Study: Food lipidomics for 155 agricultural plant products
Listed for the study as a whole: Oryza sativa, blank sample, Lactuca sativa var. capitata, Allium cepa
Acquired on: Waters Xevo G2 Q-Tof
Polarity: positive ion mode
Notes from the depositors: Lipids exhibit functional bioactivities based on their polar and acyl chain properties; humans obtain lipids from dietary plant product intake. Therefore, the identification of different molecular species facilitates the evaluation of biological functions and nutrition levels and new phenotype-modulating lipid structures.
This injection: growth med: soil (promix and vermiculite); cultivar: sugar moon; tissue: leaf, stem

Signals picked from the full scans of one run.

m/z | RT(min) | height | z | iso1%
1125.903 | 9.07 | 4.0e2 | - | -
796.709 | 9.07 | 3.3e2 | - | -
793.764 | 9.08 | 1.4e3 | - | -
714.517 | 9.08 | 5.0e2 | 1 | 49
908.521 | 9.08 | 4.0e2 | - | -
852.815 | 9.08 | 3.7e2 | - | -
778.546 | 9.08 | 3.6e2 | - | -
831.777 | 9.08 | 1.2e3 | - | -
864.811 | 9.08 | 7.3e2 | - | -
766.779 | 9.09 | 5.6e2 | - | -
945.848 | 9.09 | 5.0e2 | - | -
714.490 | 9.09 | 4.1e2 | - | -
850.794 | 9.09 | 3.5e2 | 1 | 64
689.495 | 9.09 | 3.3e2 | - | -
750.766 | 9.09 | 8.8e2 | - | -
987.880 | 9.09 | 7.3e2 | - | -
838.789 | 9.09 | 5.1e2 | - | -
707.650 | 9.09 | 5.0e2 | - | -
301.222 | 9.09 | 4.7e2 | - | -
784.578 | 9.09 | 3.8e2 | - | -
677.674 | 9.09 | 3.5e2 | - | -
819.784 | 9.09 | 3.5e2 | - | -
139.126 | 9.09 | 8.0e2 | - | -
1063.909 | 9.10 | 8.9e2 | - | -
872.563 | 9.10 | 6.1e2 | - | -
397.368 | 9.10 | 5.6e2 | - | -
979.864 | 9.10 | 3.8e2 | - | -
864.798 | 9.10 | 7.5e2 | - | -
155.118 | 9.10 | 6.9e2 | - | -
219.173 | 9.10 | 4.8e2 | - | -
987.845 | 9.11 | 8.5e2 | - | -
129.107 | 9.11 | 6.3e2 | - | -
756.552 | 9.11 | 5.8e2 | - | -
142.122 | 9.11 | 3.8e2 | - | -
170.128 | 9.11 | 1.3e3 | - | -
188.964 | 9.11 | 4.5e2 | - | -
749.770 | 9.12 | 1.4e3 | - | -
706.647 | 9.12 | 1.1e3 | - | -
893.538 | 9.12 | 7.6e2 | - | -
892.533 | 9.12 | 6.7e2 | - | -
